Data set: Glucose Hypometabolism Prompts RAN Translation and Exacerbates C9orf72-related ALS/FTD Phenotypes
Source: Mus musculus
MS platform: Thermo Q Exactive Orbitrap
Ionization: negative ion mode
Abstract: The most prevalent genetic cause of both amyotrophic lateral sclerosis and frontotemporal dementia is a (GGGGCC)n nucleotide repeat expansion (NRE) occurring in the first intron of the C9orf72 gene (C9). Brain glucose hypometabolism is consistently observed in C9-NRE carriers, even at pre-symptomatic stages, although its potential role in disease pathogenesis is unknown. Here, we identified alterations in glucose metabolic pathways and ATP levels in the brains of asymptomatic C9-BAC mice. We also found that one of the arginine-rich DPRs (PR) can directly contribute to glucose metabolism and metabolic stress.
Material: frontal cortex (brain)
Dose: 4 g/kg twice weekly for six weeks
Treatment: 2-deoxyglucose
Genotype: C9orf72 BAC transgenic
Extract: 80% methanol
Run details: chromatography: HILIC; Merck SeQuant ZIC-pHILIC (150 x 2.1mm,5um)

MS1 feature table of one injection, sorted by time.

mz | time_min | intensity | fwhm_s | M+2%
436.050 | 11.75 | 2.5e4 | 7 | -
243.062 | 11.77 | 3.6e5 | 12 | -
170.046 | 11.77 | 3.3e5 | 11 | -
144.066 | 11.77 | 2.7e5 | 12 | -
380.083 | 11.77 | 1.7e5 | 11 | -
320.075 | 11.77 | 1.6e5 | 10 | -
308.098 | 11.77 | 1.0e5 | 18 | -
179.014 | 11.77 | 9.7e4 | 66 | -
101.061 | 11.77 | 7.6e4 | 26 | -
189.053 | 11.77 | 6.1e4 | 10 | -
447.095 | 11.77 | 5.4e4 | 10 | -
377.120 | 11.77 | 5.4e4 | 6 | -
205.071 | 11.77 | 4.5e4 | 26 | -
103.004 | 11.77 | 3.5e4 | 28 | -
155.035 | 11.77 | 3.4e4 | 36 | -
254.078 | 11.77 | 3.3e4 | 10 | -
149.034 | 11.77 | 3.0e4 | 19 | -
112.012 | 11.77 | 2.9e4 | 22 | -
150.019 | 11.77 | 2.8e4 | 20 | -
175.061 | 11.77 | 2.7e4 | 22 | -
222.015 | 11.79 | 3.3e5 | 14 | -
357.103 | 11.79 | 1.4e5 | 11 | -
444.032 | 11.79 | 1.1e5 | 7 | -
171.139 | 11.79 | 7.3e4 | 23 | -
237.989 | 11.79 | 7.0e4 | 11 | -
287.065 | 11.79 | 3.8e4 | 7 | -
83.025 | 11.79 | 3.6e4 | 22 | -
138.056 | 11.79 | 3.5e4 | 16 | -
175.988 | 11.79 | 3.4e4 | 10 | -
128.040 | 11.79 | 2.9e4 | 10 | -
468.129 | 11.79 | 2.9e4 | 7 | -
122.976 | 11.79 | 2.6e4 | 10 | -
275.125 | 11.81 | 2.1e5 | 10 | -
217.989 | 11.81 | 1.5e5 | 11 | -
142.016 | 11.81 | 1.4e5 | 12 | -
188.063 | 11.81 | 9.4e4 | 10 | -
340.997 | 11.81 | 6.9e4 | 6 | -
422.050 | 11.81 | 4.8e4 | 6 | -
265.050 | 11.81 | 4.3e4 | 9 | -
298.001 | 11.81 | 4.2e4 | 12 | -
